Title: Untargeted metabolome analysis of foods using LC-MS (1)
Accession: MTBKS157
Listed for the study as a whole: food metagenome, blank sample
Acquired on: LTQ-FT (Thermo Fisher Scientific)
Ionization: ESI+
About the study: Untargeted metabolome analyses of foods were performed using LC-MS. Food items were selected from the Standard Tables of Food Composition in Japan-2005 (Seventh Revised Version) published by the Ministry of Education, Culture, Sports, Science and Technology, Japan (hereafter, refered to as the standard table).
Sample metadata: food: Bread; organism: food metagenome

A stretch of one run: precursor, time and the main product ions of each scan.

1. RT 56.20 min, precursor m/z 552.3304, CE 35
184.1084:117 534.3506:999

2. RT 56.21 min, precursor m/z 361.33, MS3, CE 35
245.2644:84 255.2744:65 273.1116:115 290.2716:390 302.3475:42 343.3402:252 344.2947:999

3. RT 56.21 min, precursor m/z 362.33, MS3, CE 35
151.9849:64 212.1271:38 245.2477:144 263.3194:110 274.2964:41 302.3518:151 326.2778:41 344.3095:999

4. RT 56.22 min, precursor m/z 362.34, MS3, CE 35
152.0415:76 227.2208:47 245.1461:155 263.2248:111 274.1852:122 290.2443:71 291.2498:251 302.3782:176 344.3768:999 345.3465:791

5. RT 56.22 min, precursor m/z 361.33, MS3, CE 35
245.2303:63 255.2138:40 273.1700:106 290.2960:331 302.2626:37 343.3548:320 344.3828:999

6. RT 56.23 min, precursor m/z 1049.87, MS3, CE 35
365.4443:66 997.1635:107 1009.7080:336 1021.1416:999 1036.9451:139

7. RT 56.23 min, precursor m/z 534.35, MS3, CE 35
199.0819:229 258.3372:294 259.4932:232 277.4115:999 297.2776:436 436.5504:317 496.5488:356 498.2234:125 516.6622:112 517.3207:218

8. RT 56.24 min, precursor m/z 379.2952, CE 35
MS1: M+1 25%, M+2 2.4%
290.1927:49 291.2896:45 344.3204:156 345.2952:158 361.3317:670 362.3418:999 363.2697:364

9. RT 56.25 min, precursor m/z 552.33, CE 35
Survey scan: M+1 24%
184.0051:142 496.3187:33 533.5815:113 534.4186:999

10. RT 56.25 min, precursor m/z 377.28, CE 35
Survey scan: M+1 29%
330.3602:48 359.3191:999 360.3971:86

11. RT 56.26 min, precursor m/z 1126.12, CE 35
900.9857:189 947.6598:203 997.4771:663 1021.2697:390 1042.2622:605 1043.0964:233 1045.2513:219 1049.7118:912 1078.0925:278 1095.3156:999

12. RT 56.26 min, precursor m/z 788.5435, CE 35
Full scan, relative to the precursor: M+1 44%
293.0177:38 407.8378:62 603.9235:220 604.6962:999 691.6791:53 742.5177:102 751.4951:41 753.9301:81 771.3473:31 777.9966:45

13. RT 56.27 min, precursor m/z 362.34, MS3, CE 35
152.0334:51 245.1979:110 246.1792:64 274.3167:74 290.1528:96 291.2882:288 302.3066:85 303.1460:81 344.3279:658 345.3240:999

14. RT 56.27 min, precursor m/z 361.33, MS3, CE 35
245.2696:83 247.1065:31 255.1308:33 273.1896:131 290.2047:341 302.2380:53 343.3232:250 344.3964:999 345.3382:81

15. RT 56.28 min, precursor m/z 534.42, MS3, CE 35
159.2364:164 161.2375:262 185.0733:999 470.6055:243 497.9378:724

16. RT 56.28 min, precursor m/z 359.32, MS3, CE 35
227.2650:31 245.2658:106 247.1004:42 271.1837:43 273.1188:61 274.1663:37 312.2590:72 330.2512:999 341.3880:121 342.3894:177

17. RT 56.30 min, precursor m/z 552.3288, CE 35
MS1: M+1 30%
183.9067:113 533.4455:82 534.5122:999

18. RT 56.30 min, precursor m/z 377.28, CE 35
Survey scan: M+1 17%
330.2698:56 359.3275:999 360.2452:114

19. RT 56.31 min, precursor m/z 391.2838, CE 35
346.2348:245 358.3128:634 375.2838:999

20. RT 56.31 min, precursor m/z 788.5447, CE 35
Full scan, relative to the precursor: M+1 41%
300.9082:87 475.0945:91 603.1277:54 604.5458:999 740.0276:270 753.2110:34

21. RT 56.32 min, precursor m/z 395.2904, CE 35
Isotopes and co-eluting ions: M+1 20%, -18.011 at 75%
344.2597:40 361.3039:175 362.3941:123 379.3096:999 380.3058:79

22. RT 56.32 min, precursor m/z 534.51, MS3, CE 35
262.0226:120 277.3837:389 332.8800:110 351.3365:314 368.8279:102 396.2697:84 446.4615:332 448.1838:999 516.4391:661

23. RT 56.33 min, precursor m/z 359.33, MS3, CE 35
227.0964:47 233.0637:34 245.2273:67 274.3335:110 288.3038:38 290.3065:72 312.3592:88 330.3432:999 341.2561:38 342.3445:140

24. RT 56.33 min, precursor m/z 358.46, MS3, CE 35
208.1067:72 210.1422:79 229.2875:151 245.3645:89 274.2103:161 311.7673:101 315.0235:65 330.3606:999 340.4520:179 341.8124:237

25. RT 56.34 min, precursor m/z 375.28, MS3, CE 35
231.9574:30 245.1587:40 340.2531:108 346.3095:429 357.5380:426 358.3085:999

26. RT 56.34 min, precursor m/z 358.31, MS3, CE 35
163.3600:123 231.8548:124 245.2891:245 246.1196:87 255.2563:164 273.0624:783 273.9865:89 321.5906:97 330.3358:119 340.3117:999

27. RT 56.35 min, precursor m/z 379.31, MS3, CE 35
213.3034:48 264.4922:35 290.0842:54 308.1461:35 315.2560:49 334.2475:57 343.4843:57 344.3562:47 361.3389:999 362.3138:597

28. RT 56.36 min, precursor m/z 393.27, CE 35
346.2090:237 358.3241:515 375.2587:999

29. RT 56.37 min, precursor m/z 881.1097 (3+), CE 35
846.1382:859 869.1293:768 1100.0693:670 1946.8547:427 1955.5260:519 1967.1633:448 1979.5336:929 1980.7902:545 1989.4205:946 1995.4392:999

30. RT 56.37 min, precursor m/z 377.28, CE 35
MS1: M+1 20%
330.2213:49 342.3694:37 358.4375:255 359.3143:999 360.3677:166

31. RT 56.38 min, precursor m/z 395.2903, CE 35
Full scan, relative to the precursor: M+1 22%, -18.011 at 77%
344.4023:37 361.4270:185 362.4270:126 379.3069:999 380.3446:87

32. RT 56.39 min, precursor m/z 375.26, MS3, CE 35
245.3002:76 273.0945:78 290.1368:43 328.6698:41 340.1197:163 346.2661:386 357.4020:338 358.2215:999

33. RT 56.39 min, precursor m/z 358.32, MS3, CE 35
227.2826:120 232.0078:493 239.1049:61 245.1834:999 247.3855:191 255.2617:98 273.1769:745 312.2444:81 338.7690:64 340.4070:624

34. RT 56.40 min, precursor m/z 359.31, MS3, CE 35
218.1537:41 245.1357:96 247.3330:45 272.2863:42 274.3367:45 288.4059:65 312.3493:86 330.3083:999 341.4589:139 342.2569:199

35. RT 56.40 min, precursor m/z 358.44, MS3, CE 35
245.1926:203 288.2174:81 311.2568:386 316.4610:65 323.2655:306 329.2961:43 330.2448:999 331.2222:34 340.3182:255 342.3464:190

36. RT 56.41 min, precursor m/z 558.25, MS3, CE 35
222.9199:32 268.1740:159 277.1727:57 291.1874:349 305.2130:578 348.1855:999 412.2776:48 530.4673:62 531.3662:34

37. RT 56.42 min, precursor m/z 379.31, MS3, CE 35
245.2946:36 263.1487:44 333.3328:63 344.4478:135 361.3376:999 362.4066:735

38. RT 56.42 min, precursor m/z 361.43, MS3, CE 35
111.9291:238 154.2155:246 196.3080:342 245.0858:413 291.3489:289 315.2077:323 326.2241:497 332.4856:201 343.3345:470 344.3994:999

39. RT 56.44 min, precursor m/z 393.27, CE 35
340.3048:45 346.2037:209 357.1881:47 358.1706:759 375.2199:999

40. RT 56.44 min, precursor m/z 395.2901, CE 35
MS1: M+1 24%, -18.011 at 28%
344.3323:35 361.3158:128 362.3233:92 379.3249:999 380.2859:66

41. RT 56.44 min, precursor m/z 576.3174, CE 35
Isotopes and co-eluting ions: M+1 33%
557.7462:88 558.3825:999

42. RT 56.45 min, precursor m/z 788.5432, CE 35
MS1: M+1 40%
445.5178:36 603.3609:77 604.5851:999 681.1353:35 705.4695:61 709.9711:31 727.8007:134 744.8589:33

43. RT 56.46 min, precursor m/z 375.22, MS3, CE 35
209.2508:56 245.0499:38 340.3164:141 346.2108:310 357.2730:163 358.2910:999

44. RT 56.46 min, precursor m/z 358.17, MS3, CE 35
163.0879:151 177.1926:89 179.2639:82 227.1450:212 232.2460:374 245.1539:742 255.1502:295 273.2555:999 312.2506:98 340.2958:886

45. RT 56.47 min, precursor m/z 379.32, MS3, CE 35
291.5522:34 308.3280:41 315.2852:45 333.3483:46 343.3062:57 344.3572:155 361.3632:999 362.3371:649

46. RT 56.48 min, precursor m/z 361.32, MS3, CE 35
244.0849:132 247.1647:158 262.3839:135 272.5109:184 290.3267:211 315.2991:973 332.2270:354 333.2692:254 343.1938:510 344.3725:999

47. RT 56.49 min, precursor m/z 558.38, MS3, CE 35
208.1485:52 223.1999:96 268.2278:98 277.2532:63 291.2247:501 304.2228:46 305.1972:758 348.1311:999 501.6747:53 530.2344:93

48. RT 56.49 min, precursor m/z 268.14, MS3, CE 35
212.0165:999 252.1067:85

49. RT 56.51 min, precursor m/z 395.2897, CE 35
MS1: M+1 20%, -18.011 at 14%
359.3068:198 377.3112:999

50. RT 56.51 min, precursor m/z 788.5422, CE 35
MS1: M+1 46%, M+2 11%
603.5443:999 731.6349:40 735.4504:33 769.0237:36

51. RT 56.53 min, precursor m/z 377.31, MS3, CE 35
330.2974:138 348.2099:33 359.3109:999 360.1406:119

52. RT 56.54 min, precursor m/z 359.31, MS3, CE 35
210.1003:36 245.1921:138 255.1244:37 272.0421:72 273.2995:64 316.3729:34 324.5808:40 330.3301:999 341.3812:65

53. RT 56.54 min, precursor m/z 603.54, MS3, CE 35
247.3343:976 248.6497:615 263.1180:746 265.3129:999 279.2830:746 303.3886:371 319.6290:238 341.1889:250

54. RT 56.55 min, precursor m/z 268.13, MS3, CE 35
212.0263:999 252.0939:78

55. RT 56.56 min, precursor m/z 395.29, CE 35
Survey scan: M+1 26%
359.3270:172 360.3633:30 377.3119:999

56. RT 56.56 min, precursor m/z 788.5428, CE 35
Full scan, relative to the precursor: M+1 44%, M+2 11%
603.5090:999 683.9525:37 777.1808:58

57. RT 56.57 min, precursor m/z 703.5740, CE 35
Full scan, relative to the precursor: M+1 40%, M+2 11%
459.3182:310 488.2913:486 555.8188:190 589.3201:402 590.3825:341 593.0670:366 601.4646:229 605.7197:447 659.1185:450 685.2623:999

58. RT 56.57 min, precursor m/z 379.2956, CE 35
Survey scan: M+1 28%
344.4204:47 347.3150:42 361.3237:999 362.3775:110

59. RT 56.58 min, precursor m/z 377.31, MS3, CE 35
290.1697:39 330.3751:82 359.2643:999 360.3051:99

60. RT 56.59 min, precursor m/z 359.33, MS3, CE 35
245.1605:105 274.2805:56 312.4588:62 330.3179:999 342.3238:112

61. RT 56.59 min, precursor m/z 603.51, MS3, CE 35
187.3342:498 217.4345:370 245.2271:565 263.2099:664 264.9543:999 265.5936:403 267.2388:536 319.2260:615 529.6464:526

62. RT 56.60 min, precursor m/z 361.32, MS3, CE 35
227.2893:41 245.2595:79 247.1455:61 255.1957:64 273.2411:119 290.2781:378 343.4836:146 344.2959:999

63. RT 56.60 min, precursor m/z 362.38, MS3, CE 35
131.1617:145 152.2942:78 175.0247:104 232.8602:147 245.1850:88 274.0644:121 290.0698:157 292.4816:97 302.0959:143 344.3578:999

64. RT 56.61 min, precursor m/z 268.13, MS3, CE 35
212.1490:999 252.1904:95

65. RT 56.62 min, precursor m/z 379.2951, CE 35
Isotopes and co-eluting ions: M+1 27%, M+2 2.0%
361.3263:999

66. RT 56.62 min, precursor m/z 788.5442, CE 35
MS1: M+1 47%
423.1551:59 603.5466:999 736.5319:45 773.7242:74

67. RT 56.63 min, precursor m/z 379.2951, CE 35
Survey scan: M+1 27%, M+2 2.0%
362.3441:999

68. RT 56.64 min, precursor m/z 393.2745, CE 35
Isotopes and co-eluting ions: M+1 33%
359.2911:179 360.3327:43 377.3055:999

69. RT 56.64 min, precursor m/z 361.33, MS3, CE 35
227.2041:60 245.1928:90 255.0380:65 272.4734:36 273.1877:92 290.1972:379 343.6457:205 344.4093:999

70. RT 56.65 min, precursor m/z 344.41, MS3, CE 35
204.0452:547 218.1684:398 244.4033:280 245.2180:416 273.1557:493 274.3879:335 290.0402:366 302.2788:660 316.4394:595 326.3724:999

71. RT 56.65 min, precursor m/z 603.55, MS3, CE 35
186.9395:497 241.2812:999 247.3771:359 265.2859:278 339.4748:250 375.8014:250 413.0829:224 425.6780:374 525.1454:843 529.6366:842

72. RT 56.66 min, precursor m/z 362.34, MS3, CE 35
246.2032:52 256.1531:48 273.2900:46 274.1558:89 290.3060:71 291.2094:273 344.3347:115 345.3243:999

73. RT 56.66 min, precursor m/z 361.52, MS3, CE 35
227.1871:36 245.2275:67 246.3508:56 273.2758:104 274.2107:60 290.1929:305 291.2183:284 343.5678:85 344.3076:704 345.3790:999

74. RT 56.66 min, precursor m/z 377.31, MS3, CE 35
330.3229:91 348.1619:40 359.2625:999 360.3072:96

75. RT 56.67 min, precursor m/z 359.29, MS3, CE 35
149.1881:112 245.1917:260 259.0245:70 271.0767:123 272.0880:38 274.2333:65 294.1722:128 314.0476:156 330.3571:999 342.7347:97

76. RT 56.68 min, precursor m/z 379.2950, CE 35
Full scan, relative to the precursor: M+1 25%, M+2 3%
361.3020:999

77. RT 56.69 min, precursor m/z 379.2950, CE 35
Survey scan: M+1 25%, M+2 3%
361.3284:559 362.3180:999

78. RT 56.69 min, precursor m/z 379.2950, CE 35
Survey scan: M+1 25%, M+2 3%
361.4124:55 363.3112:999

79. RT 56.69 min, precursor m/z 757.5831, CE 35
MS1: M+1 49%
379.3936:314 441.2344:384 669.5234:629 684.5068:369 685.1235:424 710.8013:363 720.9135:405 724.3694:464 739.6093:393 742.8876:999

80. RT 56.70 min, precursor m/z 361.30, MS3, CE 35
227.2223:41 245.1542:106 247.2555:34 255.1085:59 273.2457:91 290.2783:405 343.4002:136 344.3005:999

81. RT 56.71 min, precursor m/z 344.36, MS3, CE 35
164.0975:287 193.7531:240 204.2689:999 206.0857:500 219.2532:209 245.1030:884 255.4909:506 271.8674:209 302.1300:896 326.5026:649

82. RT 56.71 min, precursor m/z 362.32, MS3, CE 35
245.2079:33 246.2256:79 256.2946:33 273.2277:58 274.2929:87 290.2615:131 291.3047:317 344.3139:235 345.3142:999

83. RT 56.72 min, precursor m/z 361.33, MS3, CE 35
227.2230:35 245.1874:90 247.2751:42 255.2899:54 273.1894:81 290.2060:396 343.4893:139 344.3380:999

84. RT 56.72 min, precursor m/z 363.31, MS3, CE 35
246.2631:38 247.2689:53 249.2672:39 257.2925:48 274.2676:36 275.3023:85 291.1782:131 292.2371:278 345.6188:309 346.3152:999

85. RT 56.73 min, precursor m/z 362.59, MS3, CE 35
246.3760:47 247.2434:42 274.2549:57 275.2268:63 290.1720:40 291.2272:229 292.1927:154 344.3122:73 345.2927:578 346.4043:999

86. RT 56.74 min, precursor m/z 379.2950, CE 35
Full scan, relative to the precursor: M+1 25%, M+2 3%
361.3298:623 362.3060:999

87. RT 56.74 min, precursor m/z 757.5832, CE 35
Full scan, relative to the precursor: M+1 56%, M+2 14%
361.3269:250 379.3446:557 568.4631:290 610.4500:252 644.5738:355 687.3965:834 701.4642:249 721.3102:406 739.4357:999 742.3001:870

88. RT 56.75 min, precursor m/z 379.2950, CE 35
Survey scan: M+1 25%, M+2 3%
362.3792:629 363.3184:999

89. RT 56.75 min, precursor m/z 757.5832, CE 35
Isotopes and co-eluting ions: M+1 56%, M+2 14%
341.0598:149 361.6778:277 379.0245:390 458.7288:840 553.0766:201 585.6866:135 611.4003:111 632.6523:86 740.1415:999 743.2112:98

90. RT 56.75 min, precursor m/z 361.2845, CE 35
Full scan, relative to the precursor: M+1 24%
245.2210:79 255.3005:47 273.2780:102 290.1821:398 343.3498:119 344.3158:999

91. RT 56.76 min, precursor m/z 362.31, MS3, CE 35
246.1589:74 256.2520:46 273.1956:42 274.2971:93 290.2905:89 291.2290:282 344.3864:152 345.3496:999

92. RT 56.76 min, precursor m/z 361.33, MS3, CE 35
227.1973:44 245.2625:98 247.2748:44 273.2064:117 290.2979:403 343.4496:127 344.3419:999 345.4245:33

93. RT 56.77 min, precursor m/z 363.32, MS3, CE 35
247.1970:47 257.1991:31 274.1898:54 275.2904:89 291.2118:116 292.2899:267 345.5433:268 346.4255:999

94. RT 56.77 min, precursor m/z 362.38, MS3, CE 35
246.1636:59 273.3129:67 274.1757:78 290.2006:80 291.2548:279 344.4566:130 345.3403:999 346.3205:73

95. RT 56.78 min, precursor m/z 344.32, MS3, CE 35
204.1961:146 206.1474:447 218.1665:309 232.3920:135 245.3568:485 255.0928:174 273.1138:347 274.2609:371 302.3518:999 326.3362:349

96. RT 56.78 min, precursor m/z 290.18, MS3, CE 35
131.1279:120 164.0742:486 180.2987:243 203.1747:81 214.8061:150 227.1788:251 245.0653:999 255.1316:395 272.5801:696 273.2460:967

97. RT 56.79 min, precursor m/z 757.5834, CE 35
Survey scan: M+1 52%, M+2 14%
427.3757:459 462.0850:346 550.5139:460 595.2283:369 644.2287:426 670.1176:628 711.0476:690 729.3755:999 739.1946:878 740.3815:894

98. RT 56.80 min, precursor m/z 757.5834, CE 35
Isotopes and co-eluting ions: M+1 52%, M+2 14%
247.2551:587 281.0287:176 498.4725:330 680.9192:153 697.1053:542 702.0129:200 730.9184:186 740.1877:999 741.2202:580 749.5270:843

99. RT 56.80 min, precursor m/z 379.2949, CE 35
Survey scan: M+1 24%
362.3852:755 363.3138:999

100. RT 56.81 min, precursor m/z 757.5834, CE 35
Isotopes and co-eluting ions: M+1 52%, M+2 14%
475.4569:461 547.3028:69 575.5405:42 597.4783:76 643.0061:999 666.5093:520 669.4890:425 714.5472:126
